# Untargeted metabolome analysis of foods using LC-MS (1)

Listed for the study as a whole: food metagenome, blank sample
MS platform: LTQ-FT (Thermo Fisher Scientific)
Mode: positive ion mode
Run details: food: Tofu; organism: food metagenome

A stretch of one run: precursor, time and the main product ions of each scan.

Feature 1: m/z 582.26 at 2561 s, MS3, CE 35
mass/charge	565.272	564.187	554.158	553.464	547.073	538.247	481.189	436.210	402.291	392.253	374.144	364.131	346.427	301.198	273.127	265.065
Relative intensity	20.7	47.7	19.9	3.0	3.9	2.6	50.5	9.2	100.0	8.0	5.6	3.0	2.3	5.0	5.4	9.3

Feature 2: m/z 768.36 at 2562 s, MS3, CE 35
mass/charge	751.400	750.327	740.512	722.388	633.240	604.971	588.262	582.348	570.088	564.339	560.355	544.496	542.284	480.990	451.312	436.298	384.121	358.176	316.192	301.090	288.105	273.209	244.999	231.279
Relative intensity	25.6	28.3	8.4	12.5	3.9	3.2	100.0	6.7	3.0	3.2	7.8	16.5	7.7	2.3	23.4	4.6	8.1	4.0	6.5	4.6	2.6	2.5	2.9	2.1

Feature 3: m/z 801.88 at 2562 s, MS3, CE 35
mass/charge	789.234	788.511	784.982	783.233	782.261	768.226	764.335	760.243	734.331	733.164	723.449	722.657	721.537	720.602	679.492	645.084	605.396	568.316	546.927	499.695	452.444	438.469	428.108	412.316	395.168	385.582	384.424	300.240	299.139	282.009	281.389
Relative intensity	38.6	58.8	8.1	19.7	40.1	20.6	47.6	3.6	8.4	100.0	18.5	57.4	6.7	6.0	30.0	3.0	8.8	8.8	9.4	32.8	10.9	2.4	5.7	15.9	4.4	3.7	15.3	4.6	32.3	4.1	7.4

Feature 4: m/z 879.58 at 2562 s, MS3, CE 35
mass/charge	868.710	865.801	864.956	864.351	861.562	859.678	844.961	834.478	829.981	816.645	808.992	801.467	796.586	771.746	762.698	726.218	709.401	640.781	602.842	501.270	467.591	455.199	431.083	429.248
Relative intensity	39.3	48.7	21.8	25.5	37.1	66.4	37.5	19.0	26.1	13.5	33.4	100.0	35.7	9.4	41.5	20.9	16.8	12.6	4.9	12.2	14.9	11.2	26.5	15.6

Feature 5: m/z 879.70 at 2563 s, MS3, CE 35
mass/charge	868.717	867.145	865.694	864.970	864.368	855.221	852.557	847.160	846.047	845.193	844.434	836.526	834.286	830.907	825.253	820.542	808.659	800.503	797.202	796.185	788.475	771.962	739.752	732.233	731.297	723.936	723.320	722.435	703.680	621.150	580.979	569.419	568.760	504.376	499.594	357.385
Relative intensity	15.9	15.2	100.0	62.7	26.0	11.1	15.0	12.8	12.1	78.9	72.9	25.1	37.3	84.2	34.5	39.5	33.8	9.7	35.2	46.1	33.2	39.5	23.6	30.1	30.7	13.9	13.6	47.4	13.1	12.9	50.3	12.0	15.4	11.0	28.5	13.9

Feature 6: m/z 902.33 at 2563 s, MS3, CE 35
mass/charge	890.237	886.774	879.915	879.305	876.195	872.972	865.951	859.999	856.714	848.335	845.597	844.891	842.077	838.217	834.073	830.363	829.044	826.716	821.932	796.576	783.888	747.265	740.452	734.367	722.769	719.688	711.479	688.529	653.599	598.909	568.686	539.982	499.719	469.506	323.402	322.375
Relative intensity	4.2	5.2	100.0	83.5	57.6	13.4	21.1	10.0	12.2	16.5	19.4	33.9	20.7	12.1	11.4	5.1	12.5	5.1	6.1	29.3	13.4	10.3	23.1	6.0	3.9	26.7	4.0	7.5	8.4	10.9	4.2	12.4	31.7	8.1	3.9	8.1

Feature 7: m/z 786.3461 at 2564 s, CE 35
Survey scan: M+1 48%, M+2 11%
mass/charge	769.386	768.349	751.244	750.302	740.175	606.225	588.376	582.223	564.220	562.295	554.289	547.184	544.392	481.141	469.241	436.247	402.276	306.216
Relative intensity	2.7	100.0	7.2	14.2	2.3	27.7	30.2	97.7	26.1	10.6	8.6	2.4	2.8	21.4	4.6	3.3	2.4	7.4

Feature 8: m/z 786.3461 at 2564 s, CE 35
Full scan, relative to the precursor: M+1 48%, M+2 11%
mass/charge	769.338	768.335	752.285	751.310	750.468	724.205	723.395	607.270	606.236	589.270	588.271	583.251	582.224	570.239	565.321	564.298	563.602	562.237	555.174	554.220	548.246	545.347	544.074	506.303	505.098	482.279	481.150	469.238	402.278	306.219	265.066
Relative intensity	67.6	72.9	9.8	20.4	9.5	2.7	2.6	12.7	24.9	11.8	29.2	48.5	100.0	2.6	12.6	19.6	10.5	12.0	3.2	8.1	2.3	2.3	2.5	2.5	3.6	8.0	16.2	7.8	3.4	7.3	2.2

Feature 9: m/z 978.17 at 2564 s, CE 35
mass/charge	964.449	962.570	959.559	957.134	956.255	938.013	934.605	933.480	932.547	928.805	927.883	921.419	917.416	915.544	914.448	902.989	902.056	898.929	895.349	884.187	862.274	798.883	790.603	687.502	678.604	674.395	673.516	630.833	621.803	592.088	548.209	523.190	329.112
Relative intensity	11.7	7.8	6.6	5.5	2.9	4.9	3.7	2.6	10.3	5.1	9.6	20.7	3.0	4.5	3.9	3.0	2.2	100.0	2.6	2.4	2.9	2.4	2.7	74.1	5.4	2.1	9.1	15.2	17.7	2.6	4.8	13.3	2.4

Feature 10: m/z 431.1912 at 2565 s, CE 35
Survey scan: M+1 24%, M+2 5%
mass/charge	419.955	417.210	413.309	407.371	403.222	395.736	394.875	388.816	387.359	384.956	383.426	372.033	359.341	357.930	343.256	250.943	244.962	241.045	232.957	215.098	205.025	181.167	142.910
Relative intensity	23.3	21.1	100.0	4.8	23.8	10.5	8.4	17.0	9.8	11.2	15.6	10.1	24.7	3.8	12.3	7.9	7.0	6.9	32.4	8.1	9.4	16.9	4.2

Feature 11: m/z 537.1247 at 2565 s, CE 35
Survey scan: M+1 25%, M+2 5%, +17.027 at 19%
mass/charge	529.419	528.514	527.680	524.890	524.006	520.968	519.144	518.410	515.017	504.209	501.501	492.156	483.898	479.837	471.392	465.252	460.545	456.352	451.388	442.866	431.817	423.787	421.421	408.331	407.276	401.413	395.664	381.316	372.292	364.684	343.286	339.945	312.746	295.254	229.126	177.088
Relative intensity	7.5	13.9	29.0	21.0	17.8	10.0	66.0	50.3	16.3	6.8	17.8	13.9	11.3	39.5	7.3	9.8	9.5	7.0	7.1	7.5	9.8	10.1	19.3	35.5	100.0	9.2	9.2	9.4	18.6	15.5	8.9	6.6	13.2	9.6	10.6	20.5

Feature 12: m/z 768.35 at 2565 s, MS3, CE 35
mass/charge	751.344	750.362	740.259	723.293	722.356	707.399	633.470	605.042	588.330	582.106	570.202	564.260	560.447	544.387	451.351	436.202	384.328	358.227	316.080	273.189
Relative intensity	19.7	15.8	3.9	4.1	5.5	3.0	4.1	2.9	100.0	4.8	4.0	3.1	6.5	16.6	16.6	2.9	6.6	3.3	3.8	5.1

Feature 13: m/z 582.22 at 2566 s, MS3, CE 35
mass/charge	565.263	564.220	554.158	547.230	538.309	481.174	452.975	436.311	419.056	402.266	392.358	384.216	374.240	356.122	317.965	316.237	301.085	275.134	273.111	265.193	245.248	237.344
Relative intensity	25.1	93.4	22.9	6.0	4.6	58.3	2.3	9.2	3.7	100.0	4.3	4.5	12.4	2.4	2.3	2.0	5.6	3.5	11.5	12.2	3.0	2.8

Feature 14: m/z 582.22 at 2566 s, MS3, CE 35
mass/charge	565.231	564.191	554.204	547.320	537.791	536.388	519.111	481.205	453.300	436.233	419.147	402.195	384.231	374.224	301.207	273.041	265.233
Relative intensity	32.8	100.0	38.3	7.4	5.2	2.5	2.6	69.8	3.8	13.9	3.1	98.8	9.1	22.9	3.8	13.8	17.3

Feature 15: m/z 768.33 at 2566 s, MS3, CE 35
mass/charge	751.311	750.456	740.659	723.509	722.342	707.397	705.465	606.244	605.416	588.401	582.307	578.195	564.117	560.430	544.362	504.333	487.533	481.496	451.322	397.303	384.241	328.828	316.254	301.333	273.274	253.160
Relative intensity	21.2	18.9	2.5	5.5	14.2	5.2	5.2	2.3	7.6	100.0	2.3	2.2	5.9	19.0	14.2	5.0	3.2	6.9	22.8	2.0	5.2	3.2	4.6	2.9	2.7	2.1

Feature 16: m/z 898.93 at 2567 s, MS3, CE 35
mass/charge	881.963	881.230	874.371	873.577	872.957	868.845	858.482	849.040	840.059	835.023	809.711	798.282	791.011	764.454	740.527	699.069	669.081	632.874	624.548	618.684	565.398	540.188	521.428	513.417	468.356	412.527	397.324	257.242
Relative intensity	5.7	6.4	7.7	100.0	10.4	8.9	3.3	64.3	18.9	4.7	4.7	8.0	18.9	3.6	8.8	3.3	3.6	5.8	6.1	5.7	15.1	6.8	4.9	9.1	3.3	15.8	8.8	2.5

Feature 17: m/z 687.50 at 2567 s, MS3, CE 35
mass/charge	678.822	673.536	670.544	669.450	631.191	621.485	613.923	569.189	557.923	513.061	442.096	388.836	261.096	233.197
Relative intensity	24.2	100.0	36.8	74.4	10.0	10.2	78.3	18.3	52.7	11.7	18.4	15.9	12.8	22.4

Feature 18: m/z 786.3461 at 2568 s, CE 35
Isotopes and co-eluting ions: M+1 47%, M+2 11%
mass/charge	768.362	751.331	750.348	740.313	606.233	588.333	582.271	570.266	564.233	562.238	554.187	547.251	544.357	505.252	481.148	469.286	436.200	402.314	306.215	301.029
Relative intensity	96.5	10.0	14.4	2.2	26.1	30.7	100.0	2.7	26.1	11.3	9.1	2.2	3.7	2.5	20.6	4.5	2.5	4.8	7.8	2.3

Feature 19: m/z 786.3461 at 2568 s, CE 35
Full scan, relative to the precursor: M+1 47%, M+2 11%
mass/charge	770.278	769.345	768.377	752.300	751.294	750.223	723.243	607.302	606.276	589.329	588.282	583.252	582.229	565.255	564.267	563.334	562.270	555.108	554.121	545.396	544.414	505.109	482.184	481.241	470.317	469.215	436.182	403.292	402.250	374.156	306.161
Relative intensity	3.3	88.3	59.2	11.8	25.1	7.3	2.5	13.8	24.9	19.8	23.6	74.7	100.0	16.3	16.7	7.8	8.6	5.1	6.5	2.4	2.3	3.9	11.8	19.1	2.5	5.2	2.2	3.0	4.8	2.6	11.1

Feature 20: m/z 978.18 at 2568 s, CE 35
mass/charge	964.322	963.689	962.964	961.739	959.508	957.908	956.815	955.918	955.317	953.583	943.666	937.989	933.476	932.453	927.804	926.973	914.640	910.515	901.880	900.365	899.481	898.714	895.149	893.399	887.836	687.510	678.625	674.197	673.168	631.091	622.048	567.229	544.641	540.487	523.266	442.468
Relative intensity	21.8	3.1	5.3	6.2	5.1	6.8	2.6	8.6	4.3	7.9	5.2	7.4	2.5	13.2	3.4	5.4	4.8	3.1	4.8	8.3	4.1	90.2	5.1	8.4	4.1	100.0	6.3	5.8	13.3	10.4	13.9	3.3	3.8	5.1	5.7	3.9

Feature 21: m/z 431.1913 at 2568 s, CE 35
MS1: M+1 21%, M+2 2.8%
mass/charge	416.425	413.173	412.500	411.255	395.195	389.229	367.888	345.427	311.198	302.304	299.187	269.035	250.915	234.822	233.047	205.067	176.115	173.105	165.146	150.996	142.950
Relative intensity	2.1	100.0	30.0	5.5	9.6	2.1	2.7	2.2	5.6	6.4	5.3	13.6	28.6	3.6	40.8	4.4	3.8	4.8	2.4	2.4	9.4

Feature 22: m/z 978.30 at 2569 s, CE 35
mass/charge	964.287	962.168	957.314	933.523	932.499	921.687	899.484	898.811	895.214	688.154	687.386	678.960	673.702	630.802	621.844	557.906
Relative intensity	11.0	8.2	8.4	7.4	7.4	7.6	6.9	100.0	7.0	8.5	56.7	8.3	11.8	8.0	11.0	6.9

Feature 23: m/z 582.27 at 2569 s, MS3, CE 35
mass/charge	565.398	564.130	554.239	547.323	536.294	481.196	459.224	452.957	436.226	402.273	384.124	374.207	364.137	356.289	300.973	275.182	273.042	265.068
Relative intensity	17.4	80.9	26.5	2.3	3.9	44.6	3.2	2.2	7.2	100.0	10.9	19.6	2.6	4.5	9.8	3.5	9.5	18.4

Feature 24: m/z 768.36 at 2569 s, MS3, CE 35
mass/charge	751.382	750.661	723.227	722.223	605.263	588.348	582.378	570.163	564.416	560.384	544.372	542.304	489.215	481.161	451.249	436.199	384.053	358.248	332.240	316.174	301.013	273.015
Relative intensity	26.3	15.8	3.0	8.2	6.3	100.0	6.0	4.2	3.0	6.3	12.5	4.0	2.7	3.5	16.5	2.3	4.5	4.2	2.4	2.9	3.5	3.5

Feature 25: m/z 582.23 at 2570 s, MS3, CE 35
mass/charge	565.416	564.240	554.246	547.369	536.341	481.207	436.323	419.302	402.294	399.624	392.163	374.212	364.157	356.118	318.517	317.825	303.027	300.987	275.171	273.181	265.152
Relative intensity	21.5	88.2	30.0	7.9	3.9	35.2	8.9	5.1	100.0	2.0	3.9	13.1	2.9	2.6	2.6	3.1	2.8	6.6	3.6	9.0	11.2

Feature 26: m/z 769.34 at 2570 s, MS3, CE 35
mass/charge	752.387	751.332	741.487	724.383	723.366	701.948	633.232	617.700	606.345	589.306	588.401	583.285	565.502	564.490	561.098	545.517	544.858	543.150	481.275	452.344	451.383	437.155	436.500	434.493	431.404	389.530	384.145	358.303	357.347	343.161	317.164	316.091	307.349	301.146	274.290	273.042
Relative intensity	34.8	43.4	6.4	13.5	21.4	3.3	3.4	2.8	6.3	100.0	62.9	9.0	3.1	8.7	10.0	13.6	18.0	11.4	2.8	20.6	8.9	7.9	5.4	3.0	4.2	4.1	7.7	3.0	3.4	3.0	4.7	5.9	4.2	3.4	3.2	3.1

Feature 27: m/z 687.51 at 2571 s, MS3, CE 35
mass/charge	672.980	669.717	665.047	655.637	652.403	630.921	621.793	607.760	587.441	584.327	557.771	549.036	548.101	511.676	502.117	476.285	466.393	447.371	440.676	332.005	293.953
Relative intensity	25.0	55.3	24.7	36.0	8.2	21.0	100.0	32.0	17.7	9.6	19.9	38.9	24.2	8.9	19.9	51.0	37.5	10.3	17.9	15.0	7.4

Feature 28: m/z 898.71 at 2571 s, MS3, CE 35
mass/charge	873.424	872.263	855.114	689.044	652.101	646.755	564.945	540.436	442.375	412.166	337.236	313.221	287.329	258.046
Relative intensity	100.0	76.4	5.9	8.6	8.1	11.3	14.9	9.2	6.3	19.1	17.2	9.2	4.0	54.2

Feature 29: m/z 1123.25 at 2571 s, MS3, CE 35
mass/charge	1109.872	1100.618	1090.606	1078.286	1077.089	1073.304	1072.630	1069.785	1068.656	1058.280	1001.585	1000.629	983.645	972.633	967.158	929.491	853.317	836.483	835.386	817.515	809.807	765.531	764.446	754.559	726.424	722.245	669.674	630.454	617.439	581.174	565.440	557.273	526.586	457.446	412.212	411.348
Relative intensity	25.0	34.6	12.8	8.3	20.9	20.7	14.2	19.9	8.9	8.0	11.0	100.0	8.6	9.4	10.0	17.1	61.0	8.6	20.1	10.5	8.9	19.2	23.1	10.1	12.7	15.4	16.6	8.9	18.0	20.5	16.8	9.5	9.8	20.0	10.3	9.3

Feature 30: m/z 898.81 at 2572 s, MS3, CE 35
mass/charge	876.374	873.479	872.578	868.744	857.742	853.440	841.316	835.341	783.334	757.307	710.658	669.032	588.971	565.411	465.512	430.177	427.362	324.100	313.128
Relative intensity	32.2	100.0	25.8	13.2	8.7	3.6	11.4	20.6	3.4	16.6	10.9	7.8	6.0	8.1	14.1	10.8	21.3	6.6	3.8

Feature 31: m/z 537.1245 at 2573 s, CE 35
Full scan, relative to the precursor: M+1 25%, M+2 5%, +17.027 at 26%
mass/charge	525.057	519.306	518.543	510.528	509.274	507.550	501.338	494.388	493.452	490.366	487.913	482.199	473.827	467.907	439.463	408.349	407.157	405.277	397.243	394.198	391.966	369.187	356.397	342.757	340.114	331.296	322.063	315.215	305.240	289.706	289.038	286.764	281.156	267.146	266.026	176.956
Relative intensity	10.3	59.1	100.0	12.9	17.9	6.3	78.4	11.1	8.2	5.7	37.5	12.7	7.0	16.5	4.4	17.1	28.8	6.5	7.3	5.3	4.4	21.4	12.5	85.4	5.3	10.4	10.7	20.8	8.1	19.3	14.1	11.8	5.4	5.5	13.1	16.6

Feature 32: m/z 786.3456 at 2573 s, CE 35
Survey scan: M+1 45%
mass/charge	775.126	770.315	769.368	768.405	752.347	751.408	750.619	741.380	740.372	607.307	606.195	589.410	588.324	583.279	582.259	565.333	564.239	563.309	562.276	555.217	554.143	545.484	544.768	505.337	482.203	481.194	470.343	469.261	436.309	402.275	307.128	306.262	273.133	265.007
Relative intensity	3.4	2.1	100.0	49.2	8.4	16.4	12.4	3.4	3.4	19.1	21.3	17.5	19.4	75.8	77.6	15.2	20.2	11.3	8.2	5.8	7.0	3.5	2.1	3.7	8.2	14.4	5.5	4.8	3.3	4.1	2.9	6.1	2.8	2.0

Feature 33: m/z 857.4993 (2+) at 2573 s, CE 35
mass/charge	1471.881	1275.771	1258.899	1208.569	1187.661	1162.834	1124.106	1080.637	1075.704	1063.634	1031.924	1030.974	1014.798	990.346	965.817	964.682	962.552	960.476	879.556	878.494	839.403	837.340	831.419	828.449	800.459	780.414	757.521	749.606	736.402	732.403	702.325	694.504	687.131	651.066	552.376	439.268
Relative intensity	6.4	100.0	2.8	7.1	8.6	45.1	7.9	2.6	3.2	12.9	17.4	22.3	2.7	15.0	4.0	4.4	5.4	5.8	4.9	42.0	3.8	18.5	10.0	3.4	3.6	7.9	53.6	2.6	4.8	4.2	15.5	3.1	3.7	3.2	22.5	35.2

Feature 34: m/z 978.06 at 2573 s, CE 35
mass/charge	964.372	960.925	956.889	950.495	948.585	937.067	934.369	933.596	932.505	931.404	929.946	926.746	920.989	919.990	917.550	911.499	899.650	898.871	895.101	893.098	871.807	868.314	843.637	835.285	830.893	815.161	763.960	750.410	736.465	731.446	688.069	687.337	673.322	631.347	621.785	523.332
Relative intensity	33.1	5.7	12.1	10.0	16.8	9.0	8.8	6.7	18.7	8.9	6.5	13.6	14.7	7.6	6.7	11.7	7.6	100.0	7.8	9.7	9.4	7.3	11.5	7.0	7.3	7.8	5.6	5.8	8.0	8.1	16.5	77.8	20.6	20.9	8.5	14.8

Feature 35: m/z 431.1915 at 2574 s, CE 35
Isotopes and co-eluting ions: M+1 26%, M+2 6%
mass/charge	414.499	413.272	403.740	387.091	385.061	377.392	373.430	372.276	360.377	342.264	338.676	331.104	304.278	299.200	269.099	253.053	251.241	232.994	226.852	215.045	204.972	182.945	143.148
Relative intensity	7.0	100.0	2.1	6.1	18.2	19.3	5.6	7.2	3.5	3.3	4.2	15.9	12.1	11.2	14.6	2.6	3.5	30.6	6.3	4.7	5.7	3.4	3.3

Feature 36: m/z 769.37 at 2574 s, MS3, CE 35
mass/charge	752.398	751.535	725.595	724.442	723.484	693.617	687.998	679.747	645.269	634.605	633.282	589.237	588.226	565.299	551.760	545.594	544.511	507.100	481.353	452.420	451.105	319.349	301.216
Relative intensity	4.7	37.2	17.0	19.9	13.6	3.3	12.6	5.5	9.3	4.0	26.8	100.0	9.6	7.4	16.5	24.2	20.4	12.8	14.9	5.0	9.3	9.5	9.1

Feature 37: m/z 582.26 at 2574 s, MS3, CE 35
mass/charge	565.264	564.214	554.266	553.652	547.257	537.794	481.156	459.224	436.102	411.112	404.331	402.284	392.228	384.261	374.091	319.479	273.263	265.497	264.871	237.097	181.388
Relative intensity	13.8	93.6	10.6	5.9	11.7	4.9	58.6	2.7	13.9	3.9	2.7	100.0	4.5	5.4	14.9	2.5	6.7	2.7	8.7	2.9	5.4

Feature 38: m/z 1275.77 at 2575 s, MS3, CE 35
mass/charge	1258.839	1257.867	1247.923	1240.863	1239.815	1159.213	1157.879	1148.579	1123.248	1115.823	1099.077	1077.693	1075.717	1063.802	1057.726	1008.570	978.503	976.506	962.799	944.786	931.611	922.922	877.811	865.669	848.526	833.724	819.789	794.483	778.682	739.471	735.352	688.878	648.599	638.520	537.524	508.632
Relative intensity	50.0	47.5	4.9	4.3	5.9	7.6	7.9	4.9	5.7	3.4	5.2	3.5	100.0	4.9	12.0	5.2	3.4	4.8	9.8	4.0	3.6	3.7	4.1	4.3	4.6	5.1	3.6	3.5	5.1	5.5	6.5	3.5	6.3	7.1	13.0	3.6

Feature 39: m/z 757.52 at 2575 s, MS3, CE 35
mass/charge	700.940	644.348	563.403	552.402	439.303	243.095	225.095
Relative intensity	8.4	25.5	13.1	100.0	63.2	15.8	11.8

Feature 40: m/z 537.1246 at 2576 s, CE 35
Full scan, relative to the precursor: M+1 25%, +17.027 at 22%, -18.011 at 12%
mass/charge	527.729	523.305	520.790	520.154	519.072	518.207	514.695	501.424	500.382	491.042	490.205	477.147	461.169	454.461	451.261	447.366	436.223	424.224	419.107	408.096	375.068	370.090	360.004	356.925	343.185	338.781	297.132	296.142	290.235	289.067	275.918	225.070	223.265	194.933	181.100	177.029
Relative intensity	16.3	23.6	14.7	22.0	100.0	22.9	26.7	26.7	43.7	15.4	13.0	8.7	23.7	35.6	16.4	9.6	20.6	7.9	7.7	19.9	10.8	11.8	10.1	16.5	6.8	12.1	16.7	6.4	13.5	10.2	11.2	11.1	11.1	6.6	6.9	27.6
